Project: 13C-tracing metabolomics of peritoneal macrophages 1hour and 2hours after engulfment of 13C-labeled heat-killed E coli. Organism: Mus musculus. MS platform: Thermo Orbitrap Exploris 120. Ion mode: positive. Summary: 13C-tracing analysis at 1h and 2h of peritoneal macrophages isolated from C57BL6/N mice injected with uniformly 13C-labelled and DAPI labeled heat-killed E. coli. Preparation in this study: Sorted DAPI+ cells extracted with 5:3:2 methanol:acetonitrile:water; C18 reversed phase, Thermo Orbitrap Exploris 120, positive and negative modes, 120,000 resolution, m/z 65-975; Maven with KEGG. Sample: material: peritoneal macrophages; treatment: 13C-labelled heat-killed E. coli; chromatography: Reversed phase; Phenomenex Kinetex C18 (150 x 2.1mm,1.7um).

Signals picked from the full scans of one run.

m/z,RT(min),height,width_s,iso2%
102.128,3.65,3.1e6,19,-
90.977,3.65,1.4e6,6,-
391.284,3.66,2.0e6,2,-
413.266,3.67,2.8e6,3,3
85.076,3.67,3.4e6,3,-
102.128,3.68,4.7e6,2,-
130.159,3.68,6.4e6,3,-
708.512,3.69,2.0e6,4,13
685.436,3.69,1.3e6,7,-
393.298,3.69,1.3e7,2,3
226.951,3.69,4.7e6,4,1
144.982,3.69,3.9e6,4,47
74.096,3.69,2.5e6,4,-
90.977,3.69,2.0e6,3,-
158.964,3.69,1.5e6,3,-
371.316,3.69,1.4e6,2,-
153.139,3.70,2.5e6,6,-
85.076,3.70,2.4e6,1,-
150.128,3.70,2.3e6,14,-
102.128,3.70,5.3e6,1,-
69.045,3.70,3.5e6,4,-
88.112,3.70,2.8e6,4,-
99.056,3.70,1.6e6,1,-
703.575,3.71,3.8e6,4,9
808.584,3.71,1.3e6,3,-
725.557,3.71,1.3e6,3,8
99.512,3.72,5.4e6,1,-
131.534,3.72,5.4e6,1,-
786.601,3.72,2.4e6,4,13
100.510,3.72,1.9e6,1,-
91.505,3.72,1.4e6,1,-
110.020,3.73,1.2e7,1,-
223.988,3.73,7.7e6,4,3
98.512,3.73,5.1e6,1,-
102.034,3.73,4.8e6,1,-
140.996,3.73,3.9e6,1,-
73.532,3.73,2.2e6,2,-
111.020,3.73,1.9e8,2,-
112.018,3.73,7.5e7,2,-
184.986,3.73,4.0e7,2,38
131.534,3.73,2.7e7,2,4
111.522,3.73,1.6e7,4,-
94.045,3.73,1.2e7,2,-
113.017,3.73,1.1e7,3,-
132.531,3.73,9.8e6,3,-
91.505,3.73,8.3e6,3,-
89.507,3.73,7.8e6,1,-
112.520,3.73,6.3e6,4,-
82.537,3.73,4.4e6,2,-
154.990,3.73,4.1e6,1,-
112.518,3.73,3.2e6,3,-
143.959,3.73,2.8e6,3,-
226.012,3.73,2.4e6,3,42
151.035,3.73,1.6e6,2,16
101.509,3.73,1.5e6,3,-
133.033,3.73,1.2e6,3,-
110.020,3.74,4.1e7,1,1
99.512,3.74,3.1e7,1,-
139.988,3.74,1.8e7,3,42
207.018,3.74,1.3e7,3,42
90.526,3.74,5.9e6,1,-
165.991,3.74,4.7e6,3,37
400.764,3.74,3.3e6,2,-
132.035,3.74,3.0e6,3,-
184.002,3.74,2.7e6,3,-
122.547,3.74,2.5e6,1,-
343.286,3.74,2.3e6,5,-
188.979,3.74,2.0e6,3,-
120.026,3.74,1.3e6,3,-
113.518,3.74,1.2e6,3,-
145.954,3.74,1.2e6,2,-
156.991,3.74,4.2e6,2,42
89.008,3.74,1.8e6,2,-
142.991,3.74,1.6e6,3,-
182.985,3.74,2.3e7,1,-
141.959,3.74,8.8e6,1,-
111.519,3.74,5.1e6,3,-
125.986,3.74,3.1e6,3,-
124.087,3.74,2.7e6,1,-
100.014,3.74,1.7e6,3,-
113.071,3.74,1.6e6,2,-
91.009,3.74,1.3e6,2,-
143.981,3.74,1.2e6,3,-
111.020,3.75,1.9e8,2,-
102.034,3.75,2.2e7,3,-
100.510,3.75,1.4e7,2,-
81.521,3.75,6.3e6,3,-
167.013,3.75,4.0e6,3,-
122.547,3.75,3.9e6,3,-
109.522,3.75,3.6e6,2,-
114.017,3.75,3.0e6,3,-
98.014,3.75,1.9e6,2,-
90.008,3.75,1.9e6,1,-
117.960,3.75,1.3e6,4,-
181.988,3.75,1.2e6,3,-
112.018,3.75,7.3e7,2,-
131.534,3.75,1.9e7,1,-
113.964,3.75,1.3e7,1,-
85.076,3.75,4.1e6,1,-
115.964,3.75,3.0e6,4,-
88.509,3.75,2.7e6,1,-
102.536,3.75,1.6e6,3,-
289.889,3.75,1.3e6,2,-
163.991,3.76,2.7e6,2,-
130.522,3.76,4.6e6,4,-
205.017,3.76,4.5e6,5,-
119.014,3.76,4.0e6,4,-
180.990,3.76,1.7e6,10,-
110.020,3.77,1.4e8,2,-
98.512,3.77,6.4e7,1,-
182.985,3.77,3.1e7,2,-
154.990,3.77,3.0e7,11,-
141.959,3.77,1.2e7,10,-
113.017,3.77,6.3e6,1,-
399.764,3.77,2.5e6,4,-
287.889,3.77,1.9e6,24,-
152.995,3.77,1.8e6,9,-
202.078,3.77,1.6e6,54,-
328.915,3.77,1.4e6,4,-
89.507,3.77,5.6e7,3,-
130.533,3.77,4.8e6,8,-
159.969,3.77,3.2e6,9,-
195.993,3.77,2.9e6,5,-
167.999,3.77,2.6e6,4,-
524.371,3.77,1.7e6,4,-
77.999,3.77,1.6e6,4,-
165.983,3.77,1.4e6,5,-
110.020,3.78,1.4e8,1,-
113.964,3.78,1.7e7,1,-
110.521,3.78,3.4e6,10,-
116.524,3.78,2.3e6,4,-
110.519,3.78,2.0e6,11,-
131.974,3.78,1.9e6,2,-
126.972,3.78,1.6e6,5,-
140.951,3.78,1.5e6,4,-
98.512,3.78,6.6e7,1,-
89.507,3.78,5.9e7,1,-
110.522,3.79,1.3e7,11,-
99.513,3.79,1.1e7,2,-
109.023,3.79,8.4e6,3,-
98.512,3.79,6.2e7,1,-
89.507,3.79,5.9e7,1,-
102.034,3.79,9.7e6,2,-
90.009,3.79,3.4e6,25,-
110.020,3.80,1.4e8,4,-
111.522,3.80,4.1e6,2,-
68.993,3.80,2.0e6,4,-
155.994,3.80,1.2e6,10,-
172.956,3.81,3.2e6,9,-
282.910,3.82,2.5e6,4,-
131.974,3.82,2.4e6,2,-
118.528,3.83,2.9e6,7,-
77.999,3.83,1.9e6,2,-
98.512,3.83,6.4e7,1,-
113.964,3.83,1.8e7,3,8
102.034,3.83,6.8e6,6,-
68.993,3.83,2.0e6,2,-
131.974,3.83,2.5e6,2,-
89.507,3.84,5.0e7,1,-
119.014,3.84,1.5e6,7,-
112.018,3.84,1.2e7,2,-
110.020,3.85,1.2e8,2,-
98.512,3.85,6.5e7,3,-
89.507,3.85,5.4e7,3,-
88.509,3.85,3.3e6,7,-
77.999,3.85,1.8e6,2,-
99.014,3.85,4.4e6,25,-
97.515,3.85,3.8e6,11,-
186.956,3.85,1.8e6,9,-
113.964,3.86,1.8e7,3,-
99.512,3.86,5.8e6,4,-
111.020,3.87,3.0e7,3,-
112.018,3.87,1.0e7,2,-
131.974,3.87,2.5e6,7,-
68.993,3.87,1.7e6,1,-
115.964,3.87,1.2e6,3,-
109.023,3.88,6.2e6,2,-
90.507,3.88,2.3e6,1,-
98.512,3.88,5.8e7,2,-
113.964,3.88,1.5e7,1,-
88.509,3.89,2.6e6,5,-
184.986,3.89,2.5e6,6,-
77.999,3.89,1.6e6,3,-
130.533,3.90,2.0e6,4,-
68.993,3.90,1.4e6,3,-
110.020,3.91,7.5e7,1,-
110.020,3.92,8.0e7,3,-
131.534,3.92,1.3e6,2,-
98.512,3.93,5.0e7,1,-
118.528,3.94,2.0e6,1,-
68.993,3.94,1.5e6,1,-
130.534,3.95,1.4e6,2,-
97.515,3.95,3.6e6,2,-
90.526,3.95,2.7e6,1,-
186.956,3.95,2.2e6,3,-
98.512,3.96,5.5e7,2,-
89.507,3.96,4.2e7,2,-
159.969,3.96,2.3e6,2,-
110.020,3.96,7.6e7,2,-
109.023,3.96,5.0e6,8,-
